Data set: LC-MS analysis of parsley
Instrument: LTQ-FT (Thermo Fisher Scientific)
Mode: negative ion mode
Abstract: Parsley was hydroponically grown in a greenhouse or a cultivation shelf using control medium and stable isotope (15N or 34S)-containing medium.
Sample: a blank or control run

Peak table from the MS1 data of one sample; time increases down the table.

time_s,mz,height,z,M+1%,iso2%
5609,521.2201,1.3e3,-,-,-
5609,310.9017,1.1e3,-,-,-
5609,747.8716,8.7e2,-,-,-
5609,745.5473,8.2e2,-,-,-
5609,690.9537,6.8e2,-,-,-
5612,789.6254,2.3e3,-,-,-
5612,502.4950,1.8e3,-,-,-
5612,345.4661,1.3e3,-,-,-
5612,368.4973,1.3e3,-,-,-
5612,325.1461,1.3e3,-,-,-
5612,705.5706,1.1e3,-,-,-
5612,263.2130,9.1e2,-,-,-
5612,743.4866,9.1e2,-,-,-
5612,456.2634,9.0e2,-,-,-
5612,460.6226,8.7e2,-,-,-
5612,425.1890,8.7e2,-,-,-
5614,232.9241,1.1e3,-,-,-
5614,424.2734,1.1e3,-,-,-
5614,444.2452,9.8e2,-,-,-
5614,394.8202,9.6e2,-,-,-
5617,454.2736,1.9e3,-,-,-
5617,339.2361,1.8e3,-,-,-
5617,297.2434,1.1e3,-,-,-
5617,285.0282,9.9e2,-,-,-
5617,331.2488,8.3e2,-,-,-
5617,375.2570,7.4e2,-,-,-
5620,368.5020,1.3e3,-,-,-
5620,425.1890,1.0e3,-,-,-
5620,422.2659,9.3e2,-,-,-
5620,251.2524,7.4e2,-,-,-
5620,225.0616,7.0e2,-,-,-
5623,481.5661,8.9e2,-,-,-
5623,520.0905,7.8e2,-,-,-
5625,408.2682,9.7e2,-,-,-
5625,416.3382,9.2e2,-,-,-
5625,829.5788,9.2e2,-,-,-
5625,371.2258,7.4e2,-,-,-
5628,789.6362,2.1e3,-,-,-
5628,921.2276,1.6e3,-,-,-
5628,520.8434,1.1e3,-,-,-
